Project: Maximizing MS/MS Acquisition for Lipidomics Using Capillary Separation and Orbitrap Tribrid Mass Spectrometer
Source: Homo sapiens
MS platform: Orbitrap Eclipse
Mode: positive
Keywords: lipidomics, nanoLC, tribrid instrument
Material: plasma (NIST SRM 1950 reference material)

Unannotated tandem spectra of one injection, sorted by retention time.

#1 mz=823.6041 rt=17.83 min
                mz Relative intensity
-------------------------------------
          340.3210                100
          823.6028                 24
          623.4995                 19
          202.1072                 16
          284.1855                 16
          123.1166                 12
          283.2631                 11
          402.2124                  8
          366.3365                  6
          102.0912                  4

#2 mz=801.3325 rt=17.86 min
                mz Relative intensity
-------------------------------------
          267.2678                100
          310.2741                 29
          761.7855                  6
          407.0007                  5
          186.8512                  5
          246.2597                  4

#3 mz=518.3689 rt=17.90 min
                mz Relative intensity
-------------------------------------
          314.3051                100
          443.2344                 12
          500.3352                 11
          387.1717                  9
          405.1819                  5
          187.0372                  4
          167.0308                  3
          102.1272                  3
          331.1086                  3
          461.2446                  3

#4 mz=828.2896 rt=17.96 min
                mz Relative intensity
-------------------------------------
          828.2897                100
          184.0732                 11
          548.1252                  6
          238.2482                  6

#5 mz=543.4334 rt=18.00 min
                mz Relative intensity
-------------------------------------
          342.3270                100
          543.4354                 96
          341.3241                 87
          343.3298                 77
          340.3208                 31
          123.1160                 31
          124.1193                 25
          284.2662                 14
          285.2686                 11
          125.1230                  7

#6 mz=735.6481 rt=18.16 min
                mz Relative intensity
-------------------------------------
          379.3181                100
           86.0961                 11
          368.3525                  6
          379.2631                  4
          184.0724                  4
          566.5144                  3
           72.0753                  2
          196.0236                  2
          347.7542                  2
           98.9817                  2

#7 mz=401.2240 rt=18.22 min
                mz Relative intensity
-------------------------------------
          401.2229                100
          345.1603                 69
          289.0981                 19
           57.0697                  5
          345.1971                  1

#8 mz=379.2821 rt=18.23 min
                mz Relative intensity
-------------------------------------
          379.2802                100
           83.0104                 63
          250.0858                 58
           57.0700                 57
          109.1012                 57
          319.2951                 53
           83.0852                 45
          232.0759                 41
          123.1168                 40
          105.0699                 38

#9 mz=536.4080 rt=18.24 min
                mz Relative intensity
-------------------------------------
          104.1067                100
          299.0617                 52
          281.0508                 23
          536.4061                 16
          149.0445                 16
          415.0369                 12
          184.0727                 11
          167.0553                 11
          344.9770                  6
          359.0276                  5

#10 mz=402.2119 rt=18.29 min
                mz Relative intensity
-------------------------------------
          225.0428                100
          221.0843                 71
          239.0949                 56
          295.1033                 50
           99.0440                 48
          149.0447                 38
          167.0553                 21
           73.0468                 17
          227.0220                 16
          299.0619                 16

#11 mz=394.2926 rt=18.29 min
                mz Relative intensity
-------------------------------------
          394.2936                100
          195.1224                  7
           89.0593                  7
           57.0701                  6
           59.9085                  5
           95.0853                  5
           91.0659                  5

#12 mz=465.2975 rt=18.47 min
                mz Relative intensity
-------------------------------------
          465.2967                100
          109.1008                 11
          181.0417                  8
          362.0272                  7
          288.7505                  7
           95.0852                  6
          133.0052                  6
          211.1584                  6

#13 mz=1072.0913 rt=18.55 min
                mz Relative intensity
-------------------------------------
          490.0537                100
          534.0449                 32
          907.8570                  3
          467.4568                  3
          530.4778                  3
          695.3670                  3
          627.0648                  3

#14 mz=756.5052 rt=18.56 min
                mz Relative intensity
-------------------------------------
          184.0731                100
          299.0625                 12
          119.0852                  9
          359.0302                  5
          149.0441                  4
          355.0724                  3
          120.0884                  3
          670.8214                  3
          281.0536                  3
          553.7793                  2

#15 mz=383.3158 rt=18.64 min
                mz Relative intensity
-------------------------------------
           57.0697                100
          109.1007                 95
           95.0851                 86
           81.0695                 73
           71.0853                 55
           85.1007                 34
           83.0852                 32
           67.0541                 30
          155.1424                 30
          127.1111                 29

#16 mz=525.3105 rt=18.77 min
                mz Relative intensity
-------------------------------------
          184.0732                100
          104.1068                 67
          185.0765                 24
          105.1102                 14
          525.3092                  9
          507.3648                  7
          275.1177                  6
           86.0962                  4
          342.3091                  2

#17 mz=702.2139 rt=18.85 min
                mz Relative intensity
-------------------------------------
          355.0692                100
          359.0278                 47
          299.0611                 29
          223.0632                 29
          429.0876                 24
          285.0091                 24
          371.1005                 19
           73.0468                 16
          341.0173                 14
          281.0509                 11

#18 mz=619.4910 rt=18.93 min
                mz Relative intensity
-------------------------------------
          184.0731                100
          339.2519                 37
          340.2548                 37
          185.0768                 14
          131.1296                  3
          337.2326                  3
          338.2392                  3
          184.9692                  3
          386.1368                  3
           67.9405                  3

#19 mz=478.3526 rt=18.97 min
                mz Relative intensity
-------------------------------------
           88.1120                100
           88.0756                 26
           89.1154                 22
           89.0790                  4

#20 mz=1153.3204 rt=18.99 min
                mz Relative intensity
-------------------------------------
          289.0858                100
          577.1645                 58
          578.1677                 55
          290.0890                 34
          596.1785                 22
          595.1753                 21
         1133.6198                  2

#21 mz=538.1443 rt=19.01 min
                mz Relative intensity
-------------------------------------
          223.0634                100
          224.0641                 71
          300.0622                 41
          299.0618                 34
          282.0513                 18
          225.0427                 17
          281.0515                 13
          226.0429                 11
          427.2399                  5
          483.3009                  4

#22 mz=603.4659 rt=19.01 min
                mz Relative intensity
-------------------------------------
          321.2094                100
          339.2205                 74
          323.2764                 13
          462.2876                  6
          339.2637                  6
           74.0961                  6
          102.1279                  4
           84.0433                  4
          162.8457                  4

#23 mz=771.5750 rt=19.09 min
                mz Relative intensity
-------------------------------------
          414.2691                100
          413.2658                 86
          184.0726                 36
          301.1406                 10
          239.0946                  7
          302.1443                  6
          225.0420                  5
          299.0608                  5
          413.3294                  4
          381.2995                  4

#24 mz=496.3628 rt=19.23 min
                mz Relative intensity
-------------------------------------
          184.0731                100
          104.1069                 65
           86.0964                  4
          478.3288                  4
           83.0855                  3

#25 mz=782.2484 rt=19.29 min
                mz Relative intensity
-------------------------------------
          184.0728                100
          782.2458                 47
          549.2150                  7
           86.0959                  7
          168.0331                  6

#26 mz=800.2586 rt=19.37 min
                mz Relative intensity
-------------------------------------
          670.1227                100
          184.0729                 58
          598.0626                 12
          557.0258                 12
          570.0330                 10
          800.2534                  9
          445.0230                  7
          442.3279                  6
          234.1640                  6

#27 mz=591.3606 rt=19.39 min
                mz Relative intensity
-------------------------------------
          479.2342                100
          423.1721                 38
          535.2974                 13
          367.1074                  8

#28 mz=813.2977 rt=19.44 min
                mz Relative intensity
-------------------------------------
          813.2954                100
          184.0724                  9
          418.1519                  4
           81.0115                  4
          584.0582                  4

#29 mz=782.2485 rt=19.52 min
                mz Relative intensity
-------------------------------------
          184.0728                100
          782.2464                 16
          150.1595                  5
          114.9018                  4
           96.1100                  4
          335.9478                  4
           71.0229                  4

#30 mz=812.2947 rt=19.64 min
                mz Relative intensity
-------------------------------------
          413.2659                100
          184.0732                 16
          423.3105                 14
          263.2344                 10
          696.8298                  9
          301.1427                  8
          185.8979                  8
           86.0526                  7

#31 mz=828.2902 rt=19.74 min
                mz Relative intensity
-------------------------------------
          740.2005                100
          557.0251                 16
          612.0820                 14
          668.1434                 13
          570.0342                 12
          828.2891                 11
          654.1249                 11
          598.0668                 11
          626.0971                 10
          640.1104                  9

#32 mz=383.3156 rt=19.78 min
                mz Relative intensity
-------------------------------------
           95.0854                100
           57.0698                 89
           71.0854                 88
           81.0698                 68
           85.1011                 63
          109.1010                 61
           97.1010                 53
           83.0854                 35
          123.1168                 28
           67.0542                 28

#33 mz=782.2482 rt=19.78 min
                mz Relative intensity
-------------------------------------
          184.0731                100
          782.2479                 11
           86.0963                  4
           81.0906                  3

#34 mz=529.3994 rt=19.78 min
                mz Relative intensity
-------------------------------------
          184.0732                100
          104.1067                 75
          185.0765                 21
          105.1101                 17
          341.3058                 11
          229.1438                  7
          512.3950                  6
          495.4047                  5
           86.0964                  4
          335.0202                  3

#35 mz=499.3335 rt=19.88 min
                mz Relative intensity
-------------------------------------
          443.2704                100
          387.2081                 23
          499.3329                 16
          331.1453                  4

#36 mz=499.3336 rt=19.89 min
                mz Relative intensity
-------------------------------------
          444.2741                100
          388.2118                 21
          443.2709                 16
          387.2085                  7
          332.1489                  3

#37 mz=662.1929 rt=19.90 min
                mz Relative intensity
-------------------------------------
          202.1801                100
          521.3177                 24
          411.7753                 13
          510.8596                  8
          426.7628                  7
          537.9172                  7
          495.8688                  7
          184.0736                  7
          453.8227                  6
          383.7770                  5

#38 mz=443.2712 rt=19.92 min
                mz Relative intensity
-------------------------------------
          443.2704                100
          387.2083                 75
          331.1458                 32
          221.0844                 11
          239.0950                  9
          149.0449                  5
          275.0828                  4
           57.0700                  3
          131.0703                  3
          167.0554                  2

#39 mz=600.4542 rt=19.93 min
                mz Relative intensity
-------------------------------------
          102.1275                100
          103.1309                 19
          444.2710                  3
          500.3366                  3
          299.1982                  2
          124.1122                  2

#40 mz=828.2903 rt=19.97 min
                mz Relative intensity
-------------------------------------
          712.1693                100
          557.0286                 12
          640.1124                 12
          570.0333                 10
          828.2889                  9
          626.0942                  8
          184.0732                  7
          584.0510                  7
          683.1696                  7
          612.0796                  6

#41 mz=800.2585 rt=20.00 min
                mz Relative intensity
-------------------------------------
          184.0730                100
          642.0903                 49
          137.0816                  8
          154.1215                  4
          185.0757                  4

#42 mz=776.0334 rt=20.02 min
                mz Relative intensity
-------------------------------------
          355.0696                100
          359.0282                 43
          299.0613                 38
          429.0887                 24
          285.0091                 24
          371.1008                 19
          223.0633                 17
           73.0465                 14
          281.0508                 14
          149.0443                 11

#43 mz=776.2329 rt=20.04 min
                mz Relative intensity
-------------------------------------
          355.0704                100
          359.0289                 43
          299.0621                 39
          285.0099                 27
          223.0638                 20
          429.0894                 19
          371.1017                 19
           73.0468                 14
          341.0185                 13
          281.0515                 13

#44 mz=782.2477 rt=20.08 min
                mz Relative intensity
-------------------------------------
          184.0727                100
          782.2415                 29
          204.0854                  6
          305.9564                  5
          198.8337                  5
           73.0464                  5
          446.9174                  5
          124.9653                  5
          177.0004                  5

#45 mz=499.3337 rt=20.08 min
                mz Relative intensity
-------------------------------------
          443.2719                100
          387.2094                 40
          499.3352                 16
          331.1468                  6

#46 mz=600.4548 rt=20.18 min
                mz Relative intensity
-------------------------------------
          102.1274                100
          182.0536                  9
          133.0858                  8
          141.8270                  5

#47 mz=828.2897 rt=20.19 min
                mz Relative intensity
-------------------------------------
          698.1531                100
          184.0726                 10
          828.2892                  9
          570.0330                  8
          557.0259                  8
          612.0808                  8
          669.1500                  7
          626.0984                  7
          584.0463                  6
          640.1119                  6

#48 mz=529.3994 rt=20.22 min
                mz Relative intensity
-------------------------------------
          184.0732                100
          104.1067                 75
          185.0765                 24
          105.1101                 17
          512.3965                  7
           86.0962                  5
          288.1450                  3
          457.2893                  3
          102.1278                  3
          416.5062                  3

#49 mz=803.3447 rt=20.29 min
                mz Relative intensity
-------------------------------------
          282.3154                100
          270.3155                 35
          184.0727                 18
          413.2660                 10
          765.4943                  4

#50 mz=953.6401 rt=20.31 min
                mz Relative intensity
-------------------------------------
          535.3315                100
          441.2974                 16
          535.4259                  4
          657.9066                  3

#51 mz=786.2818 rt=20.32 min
                mz Relative intensity
-------------------------------------
          184.0729                100
          112.0754                 14
          265.2530                 14
          308.2587                 12
          123.1172                  6
          197.1873                  6

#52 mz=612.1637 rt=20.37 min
                mz Relative intensity
-------------------------------------
          299.0617                100
          355.0698                 65
          223.0636                 41
          281.0512                 41
          297.0823                 21
          225.0427                 11
          285.0095                  5
          357.0669                  2
          283.0296                  2
           73.0469                  2

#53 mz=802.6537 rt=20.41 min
                mz Relative intensity
-------------------------------------
          465.3181                100
          184.0727                 20
          383.3150                 16
          405.2972                 13
          360.3232                  7
          263.2368                  4
          181.0464                  3

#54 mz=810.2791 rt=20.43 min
                mz Relative intensity
-------------------------------------
          810.2761                100
          184.0726                 46
          361.1924                  6
          491.0513                  6
          427.3678                  6
          446.8953                  5

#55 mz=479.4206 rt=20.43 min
                mz Relative intensity
-------------------------------------
          142.0859                100
          143.0892                 32
           88.0754                 21
           89.0788                  3

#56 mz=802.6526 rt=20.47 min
                mz Relative intensity
-------------------------------------
          184.0729                100
           86.0962                 12
          621.4907                  8
          279.7308                  6
          140.1414                  6
           73.0793                  6

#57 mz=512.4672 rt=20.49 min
                mz Relative intensity
-------------------------------------
          457.2863                100
           85.0281                 29
          401.2236                 25
           86.0315                  5
          345.1608                  5
           60.0806                  3
          454.3963                  2

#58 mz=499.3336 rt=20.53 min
                mz Relative intensity
-------------------------------------
          499.3345                100
          443.2715                 49
          387.2091                 26
          331.1458                  4
          184.0732                  2
          104.1070                  2
          185.0756                  2
          186.0773                  2
          482.2717                  1
          105.1107                  1

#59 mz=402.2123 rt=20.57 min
                mz Relative intensity
-------------------------------------
          225.0426                100
          221.0842                 66
           99.0440                 57
          239.0948                 53
          295.1028                 48
          149.0447                 31
          167.0553                 22
          299.0614                 19
          227.0218                 18
           73.0469                 17

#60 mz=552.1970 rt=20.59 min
                mz Relative intensity
-------------------------------------
          355.0692                100
          223.0633                 39
          299.0613                 28
          285.0093                 23
          371.1011                 21
          359.0278                 17
          440.2057                 17
           73.0469                 17
          239.0946                 17
          221.0842                 16

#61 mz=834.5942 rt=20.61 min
                mz Relative intensity
-------------------------------------
          184.0726                100
          236.2368                 12
          264.2670                  8
          460.7816                  6

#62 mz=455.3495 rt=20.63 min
                mz Relative intensity
-------------------------------------
          455.3496                100
          231.1594                  9
          109.1011                  7
          149.1315                  6
           83.0851                  6
          251.1517                  5

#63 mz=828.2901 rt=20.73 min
                mz Relative intensity
-------------------------------------
          670.1216                100
          557.0250                 16
          598.0635                 13
          641.1191                  8
          570.0325                  6
          124.0362                  6
          584.0479                  5
          184.0726                  4
          612.0795                  4
          828.2880                  4

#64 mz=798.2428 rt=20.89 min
                mz Relative intensity
-------------------------------------
          184.0728                100
          614.0602                 45
          557.0235                 10
          267.0030                  6
          680.5605                  5
          146.9809                  5
          325.2949                  5
          634.0121                  5
          466.0766                  5
          182.1514                  4

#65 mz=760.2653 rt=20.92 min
                mz Relative intensity
-------------------------------------
          239.2362                100
          282.2421                 30
          184.0725                 12
          238.2522                  5
           95.0851                  4
          109.1007                  3
           86.0597                  3
           71.0488                  3
           81.0696                  3

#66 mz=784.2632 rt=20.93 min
                mz Relative intensity
-------------------------------------
          184.0726                100
          784.2575                 44
          648.6994                  5
          141.0251                  5
          269.0512                  5
          140.9605                  4
          149.9989                  4

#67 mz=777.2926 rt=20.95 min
                mz Relative intensity
-------------------------------------
          239.2369                100
          282.2432                 41
          184.0730                 30
          511.9191                 10
          515.8395                  5
          401.7747                  5
          606.9954                  5
          469.8653                  5
          427.8199                  4
          385.7747                  4

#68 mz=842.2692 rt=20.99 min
                mz Relative intensity
-------------------------------------
          184.0730                100
          642.0557                 12
          585.0209                 10
          656.0731                  9
          291.1556                  5
          194.1947                  5

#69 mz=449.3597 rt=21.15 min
                mz Relative intensity
-------------------------------------
          149.0235                100
          141.1272                 97
          151.0751                 79
          368.3523                 79
           85.1011                 77

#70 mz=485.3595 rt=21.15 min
                mz Relative intensity
-------------------------------------
          485.3592                100
          102.0911                  8
          202.1068                  7
          288.9274                  7
          429.2529                  7
          184.1685                  6
          445.1144                  6
          457.8337                  6
          258.2979                  6

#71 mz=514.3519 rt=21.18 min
                mz Relative intensity
-------------------------------------
          457.2858                100
          401.2232                 75
          345.1606                 19

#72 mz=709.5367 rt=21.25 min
                mz Relative intensity
-------------------------------------
          340.3215                100
          709.5358                 15
          123.1164                 13
          283.2635                 10
          366.3365                  6
          102.0914                  5
          646.8552                  3
          184.0742                  3
          508.7104                  3

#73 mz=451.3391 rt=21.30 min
                mz Relative intensity
-------------------------------------
          451.3412                100
          395.3072                  9
           83.0855                  5
          395.1700                  4
           97.1009                  4
           95.0855                  4
          162.9982                  3

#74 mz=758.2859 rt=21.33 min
                mz Relative intensity
-------------------------------------
          184.0730                100
          476.0324                 30
          520.0217                 20
          299.0625                  9
          359.0287                  5
          281.0522                  4
           86.0960                  4
           97.1009                  4
          415.0385                  3
          285.0082                  3

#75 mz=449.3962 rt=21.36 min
                mz Relative intensity
-------------------------------------
          449.4008                100
          337.2340                 11
          389.3731                 10
           83.0101                  6
           95.0855                  6
          334.3550                  6
          149.0244                  6
          139.9812                  5
           76.8948                  5

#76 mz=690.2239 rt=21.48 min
                mz Relative intensity
-------------------------------------
          231.2146                100
          232.2173                 83
          230.2112                 40
          184.0729                  6
          104.0700                  3
          571.2199                  2

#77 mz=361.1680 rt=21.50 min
                mz Relative intensity
-------------------------------------
          229.0012                100
          213.0063                 21
          279.0902                 19
          214.9856                 15
          197.0113                 14
          295.0854                 13
          210.9906                 11
          194.9960                  7
          230.9801                  6
          129.0184                  5

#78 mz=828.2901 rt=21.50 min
                mz Relative intensity
-------------------------------------
          642.0903                100
          184.0732                 35
          570.0333                 12
          613.0863                  8
          180.0995                  7
          137.0809                  6
          584.0518                  4
          828.2875                  3
           86.0964                  3
          304.0915                  3

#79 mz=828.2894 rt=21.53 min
                mz Relative intensity
-------------------------------------
          643.0944                100
          184.0730                 98
          642.0903                 62
          314.3050                 19
          571.0388                 12
          614.0938                  9
          180.0994                  9
          613.0825                  9
          570.0355                  9
          185.0759                  8

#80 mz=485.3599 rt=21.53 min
                mz Relative intensity
-------------------------------------
          429.2549                100
          485.3628                 87
          373.1930                 39
          254.2550                  8
          184.1711                  7
          429.3808                  7
          317.1309                  7
          289.1028                  6
          184.0056                  6
          235.0529                  6

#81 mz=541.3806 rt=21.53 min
                mz Relative intensity
-------------------------------------
          486.3208                100
          430.2581                 27
          485.3174                 13
          429.2552                  7
          374.1951                  3
          104.1063                  3

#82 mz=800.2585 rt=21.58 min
                mz Relative intensity
-------------------------------------
          600.0431                100
          184.0726                 23
          617.4498                 11
          138.0520                  5
          800.2657                  5
          146.9817                  5
          741.4465                  3
          571.0432                  3
          341.2554                  2
           86.0958                  2

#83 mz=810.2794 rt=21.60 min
                mz Relative intensity
-------------------------------------
          810.2774                100
          184.0724                 54
          209.2618                  3
           86.0962                  3
          167.8474                  3
          754.0678                  3
          162.9333                  3
          107.1408                  3
          145.1406                  3
           90.0283                  3

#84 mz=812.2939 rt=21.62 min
                mz Relative intensity
-------------------------------------
          184.0729                100
          204.8832                 35
          276.2771                 34
          390.3240                 31
          643.5151                 31
          438.9020                 29
          261.8812                 28
           81.9737                 26

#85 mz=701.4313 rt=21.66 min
                mz Relative intensity
-------------------------------------
          701.4297                100
          184.0727                 39
          185.0762                  6
          225.0424                  3
          143.9321                  3
          241.0907                  2
           77.9392                  2
          174.9642                  2
          107.0835                  2

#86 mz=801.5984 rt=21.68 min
                mz Relative intensity
-------------------------------------
          184.0730                100
          185.0766                 20
          186.0779                  6
          222.0887                  4
           86.0962                  4
          327.2223                  2

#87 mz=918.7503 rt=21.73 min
                mz Relative intensity
-------------------------------------
          470.3689                100
          471.3719                 88
          469.3644                 38
          472.3745                 36
          588.4290                  7
          359.0170                  6
          196.2368                  6
          451.0975                  6
          471.1954                  6
           89.8713                  6

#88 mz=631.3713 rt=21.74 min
                mz Relative intensity
-------------------------------------
          314.3051                100
          614.3456                 13
           85.1008                  2
          319.0564                  2

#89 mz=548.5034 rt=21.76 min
                mz Relative intensity
-------------------------------------
          102.1274                100
          103.1308                 20
           85.1009                 10
          513.3279                  4

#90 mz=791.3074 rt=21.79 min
                mz Relative intensity
-------------------------------------
          267.2681                100
          310.2737                 19
          184.0728                 13
          267.3008                  6
          570.8000                  3
           80.0787                  3
          267.2429                  2

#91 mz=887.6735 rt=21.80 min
                mz Relative intensity
-------------------------------------
          441.2981                100
          314.3060                 17
          469.3661                 13
          381.2723                  4
          242.2108                  3
          238.7630                  3
          309.8362                  3
          181.0500                  3

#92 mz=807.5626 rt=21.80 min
                mz Relative intensity
-------------------------------------
          184.0731                100
          185.0764                 29
          186.0776                 19
           86.0961                  6
          469.3680                  5
          470.3685                  4
           87.0994                  2
          124.9998                  2

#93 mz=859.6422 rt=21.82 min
                mz Relative intensity
-------------------------------------
          413.2661                100
          184.0731                 26
          301.1409                 10
          469.3653                  8
          119.0852                  7
          594.7222                  6
          189.0175                  5

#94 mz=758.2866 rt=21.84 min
                mz Relative intensity
-------------------------------------
          184.0733                100
          299.0630                 26
          476.0316                 19
          359.0300                 14
          520.0209                 13
          281.0520                 10
          149.0448                 10
          415.0377                  8
          355.0706                  7
          239.0940                  6

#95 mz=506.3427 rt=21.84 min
                mz Relative intensity
-------------------------------------
          315.3082                100
          314.3052                 31
          123.0236                 26
          315.2661                  3
          451.2104                  2

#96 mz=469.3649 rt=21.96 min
                mz Relative intensity
-------------------------------------
          207.1008                100
          415.2381                 84
          327.9821                 37
           91.9570                 34
          318.0469                 32
          359.1753                 32
           57.9167                 31
          147.0808                 28

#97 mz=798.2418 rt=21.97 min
                mz Relative intensity
-------------------------------------
          184.0731                100
          572.0143                 28
           86.0964                  5
          104.1068                  5
          509.9357                  3
          423.8612                  3
          221.9390                  3

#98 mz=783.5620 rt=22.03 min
                mz Relative intensity
-------------------------------------
          184.0731                100
          185.0765                 32
          186.0775                 23
           86.0961                  4
          124.9996                  2
          187.0809                  2

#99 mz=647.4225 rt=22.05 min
                mz Relative intensity
-------------------------------------
          647.4234                100
          591.3607                 92
          535.2979                 86
          184.0730                 62
          479.2350                 19
          423.1688                  7
          544.7531                  5
          165.9520                  5
          321.0638                  4
           87.0489                  4

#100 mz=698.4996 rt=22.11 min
                mz Relative intensity
-------------------------------------
          264.2683                100
          518.4931                 28
          119.0853                 17
          252.2681                 14
          239.0947                  8
          221.0842                  7
          282.2789                  7
          536.5034                  6
          520.5080                  6
          506.4931                  6

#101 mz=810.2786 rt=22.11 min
                mz Relative intensity
-------------------------------------
          810.2772                100
          184.0730                 77
          186.0774                  6
          338.9312                  5
          510.4912                  5

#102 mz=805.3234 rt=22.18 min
                mz Relative intensity
-------------------------------------
          184.0729                100
          185.0762                 27
          186.0775                 18
          490.0460                  5
          124.9999                  5
          550.4534                  4
          635.6495                  4
          113.0245                  4

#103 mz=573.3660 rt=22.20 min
                mz Relative intensity
-------------------------------------
          314.3046                100
          556.3353                 13
          167.0530                  5
          199.0139                  5
          552.5944                  5
           68.0160                  5
          377.8294                  5
           94.0135                  5
           77.0791                  5
           83.0852                  5

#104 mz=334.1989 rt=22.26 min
                mz Relative intensity
-------------------------------------
          334.1979                100
          272.8050                  4
          288.7551                  4
           63.0753                  4
          173.8347                  4

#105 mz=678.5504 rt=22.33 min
                mz Relative intensity
-------------------------------------
          184.0733                100
          185.0765                 24
          186.0776                 22
           86.0961                  4
          187.0808                  3

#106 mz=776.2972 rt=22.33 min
                mz Relative intensity
-------------------------------------
          184.0732                100
          593.4567                 11
          185.0766                 10
          146.9814                  8
           86.0962                  7
          476.0324                  6
          520.0222                  3
          124.9997                  3
          717.4457                  3
          571.4767                  2

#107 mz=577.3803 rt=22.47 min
                mz Relative intensity
-------------------------------------
          466.2582                100
          522.3208                 40
          465.2549                 25
          410.1959                 14
          409.1914                  5
          521.3114                  5
          184.0728                  4
          119.0855                  3

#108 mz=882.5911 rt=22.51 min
                mz Relative intensity
-------------------------------------
          882.5889                100
          184.0727                 34
          720.5262                  5
          342.8820                  5
          638.1836                  4
          502.5386                  4
          813.2982                  4
          338.9836                  3
          159.8881                  3

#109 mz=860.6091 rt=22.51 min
                mz Relative intensity
-------------------------------------
          262.2528                100
          263.2564                 96
          264.2617                 29
          520.5020                 26
          280.2641                 18
          184.0730                 17
          519.4958                 17
          281.2649                 11
          518.4937                 11
          262.2823                 11

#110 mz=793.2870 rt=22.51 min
                mz Relative intensity
-------------------------------------
          184.0729                100
          669.4905                 15
          146.9812                 14
          185.0758                 11
           86.0961                  6
          236.2372                  5
          100.0756                  5
          162.9549                  4
          230.2093                  3
           95.0853                  3

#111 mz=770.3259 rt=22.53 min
                mz Relative intensity
-------------------------------------
          314.3046                100
          184.0730                 52
          419.0098                 11
          185.0765                  5
          439.0145                  5
          399.0030                  3
           86.0964                  2
          371.0082                  2

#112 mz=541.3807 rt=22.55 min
                mz Relative intensity
-------------------------------------
          430.2576                100
          486.3203                 53
          429.2538                 29
          374.1940                 12
          104.1066                  9
          485.3173                  8
          184.0723                  4
          373.1907                  4
          483.2470                  3
          278.7127                  3

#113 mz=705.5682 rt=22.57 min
                mz Relative intensity
-------------------------------------
          184.0731                100
          185.0764                 24
          186.0775                 14
          187.0807                  4
           86.0962                  3
          124.9996                  2

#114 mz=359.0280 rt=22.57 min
                mz Relative intensity
-------------------------------------
           73.0465                100
           91.0569                 58
          342.0178                 47
          325.9862                 20
           74.0460                 20
           74.0500                 12
          345.9760                 11
           92.0565                 10
          343.9964                 10
           75.0257                  3

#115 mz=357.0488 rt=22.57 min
                mz Relative intensity
-------------------------------------
           73.0465                100
           91.0569                 69
          324.9860                 10
          287.0067                  8
          341.0173                  8
           75.0433                  4
          342.9967                  4
           93.0537                  2
           75.0258                  2

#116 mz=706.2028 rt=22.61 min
                mz Relative intensity
-------------------------------------
          184.0725                100
          185.0757                 31
          186.0773                 14
           86.0962                  5
          199.8332                  5

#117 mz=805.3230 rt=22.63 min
                mz Relative intensity
-------------------------------------
          184.0726                100
          267.2676                 60
          310.2736                 20
          185.0759                 13
          622.4797                  6
           86.0960                  5
          146.9810                  4
          621.4755                  2
          124.9993                  2
          746.4749                  2

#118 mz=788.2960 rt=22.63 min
                mz Relative intensity
-------------------------------------
          268.2712                100
          267.2679                 63
          311.2769                 27
          310.2737                 18
          184.0727                 13
           95.0850                  5
           86.0596                  4
          109.1007                  4
           81.0696                  4
           71.0490                  4
